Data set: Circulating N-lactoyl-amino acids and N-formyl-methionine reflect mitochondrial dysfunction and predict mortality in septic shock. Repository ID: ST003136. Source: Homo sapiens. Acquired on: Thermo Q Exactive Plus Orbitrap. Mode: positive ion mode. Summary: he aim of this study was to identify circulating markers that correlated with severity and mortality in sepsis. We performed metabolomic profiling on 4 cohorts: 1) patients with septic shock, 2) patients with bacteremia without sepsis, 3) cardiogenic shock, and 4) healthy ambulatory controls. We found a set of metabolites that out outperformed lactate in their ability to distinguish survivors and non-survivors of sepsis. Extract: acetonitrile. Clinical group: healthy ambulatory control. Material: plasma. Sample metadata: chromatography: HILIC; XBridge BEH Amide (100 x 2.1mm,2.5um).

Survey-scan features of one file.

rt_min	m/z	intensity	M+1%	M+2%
5.16	298.114	1.1e5	-	-
5.16	177.033	1.0e5	-	-
5.16	127.039	9.8e4	-	-
5.16	337.142	9.3e4	-	-
5.16	203.102	9.3e4	-	-
5.16	175.071	8.5e4	-	-
5.16	209.092	8.5e4	-	-
5.16	163.060	8.1e4	-	-
5.16	160.060	7.9e4	-	-
5.16	109.029	6.9e4	-	-
5.16	159.113	6.7e4	-	-
5.16	178.071	5.7e4	-	-
5.16	88.058	5.3e4	-	-
5.16	316.083	3.9e4	-	-
5.18	132.102	8.3e5	7	-
5.18	180.087	7.5e5	-	-
5.18	89.042	5.8e5	-	-
5.18	317.056	5.0e5	10	-
5.18	151.070	4.7e5	-	-
5.18	168.096	4.1e5	-	-
5.18	102.045	2.2e5	-	-
5.18	133.059	1.9e5	-	-
5.18	97.028	1.3e5	-	-
5.18	525.121	1.0e5	-	-
5.18	343.150	9.9e4	-	-
5.18	185.103	9.1e4	-	-
5.18	246.145	8.8e4	-	-
5.18	269.074	8.2e4	-	-
5.18	203.066	7.8e4	-	-
5.18	782.568	7.7e4	-	-
5.18	137.079	7.2e4	-	-
5.18	133.097	7.1e4	-	-
5.18	88.039	5.8e4	-	-
5.18	320.127	5.2e4	-	-
5.18	193.099	5.1e4	-	-
5.18	589.297	4.6e4	-	-
5.18	192.087	4.4e4	-	-
5.18	349.089	4.3e4	-	-
5.20	174.112	4.5e5	-	-
5.20	111.055	2.1e5	-	-
5.20	84.044	2.1e5	-	-
5.20	281.164	1.5e5	-	-
5.20	421.152	1.3e5	-	-
5.20	245.150	1.2e5	-	-
5.20	150.086	1.1e5	-	-
5.20	188.092	9.1e4	-	-
5.20	390.138	9.0e4	-	-
5.20	463.157	8.9e4	-	-
5.20	214.130	8.5e4	-	-
5.20	415.132	8.3e4	-	-
5.20	208.971	7.4e4	-	-
5.20	323.100	7.2e4	-	-
5.20	76.039	4.5e4	-	-
5.20	243.134	4.4e4	-	-
5.20	81.053	3.2e4	-	-
5.22	277.089	7.1e5	-	-
5.22	132.066	4.1e5	-	-
5.22	519.220	2.3e5	-	-
5.22	285.116	2.0e5	-	-
5.22	184.094	1.8e5	-	-
5.22	175.119	1.7e5	-	-
5.22	259.005	1.4e5	-	-
5.22	179.048	1.3e5	-	-
5.22	218.139	1.1e5	-	-
5.22	302.094	7.8e4	-	-
5.22	165.058	7.3e4	-	-
5.22	514.265	6.8e4	-	-
5.22	246.170	3.8e4	-	-
5.22	82.053	3.5e4	-	-
5.22	129.102	3.2e4	-	-
5.24	263.074	8.7e5	9	-
5.24	343.063	6.8e5	-	-
5.24	366.116	4.1e5	-	-
5.24	291.106	2.8e5	-	-
5.24	164.092	2.1e5	-	-
5.24	208.089	2.1e5	-	-
5.24	283.140	1.9e5	21	-
5.24	307.026	1.7e5	-	-
5.24	224.113	1.4e5	-	-
5.24	321.081	1.2e5	-	-
5.24	254.100	1.1e5	-	-
5.24	267.120	1.1e5	-	-
5.24	202.068	1.0e5	-	-
5.24	344.207	8.7e4	-	-
5.24	249.085	8.5e4	-	-
5.24	187.108	6.7e4	-	-
5.24	224.095	6.7e4	-	-
5.24	306.030	4.4e4	-	-
5.24	130.159	4.3e4	-	-
5.24	180.102	3.3e4	-	-
5.26	372.136	9.1e5	-	-
5.26	127.050	8.5e5	-	-
5.26	245.083	6.9e5	-	-
5.26	344.134	6.0e5	21	-
5.26	190.107	3.9e5	-	-
5.26	215.139	3.6e5	10	-
5.26	157.097	3.4e5	-	-
5.26	229.088	3.1e5	-	-
5.26	156.077	3.0e5	-	-
5.26	313.046	2.9e5	-	-
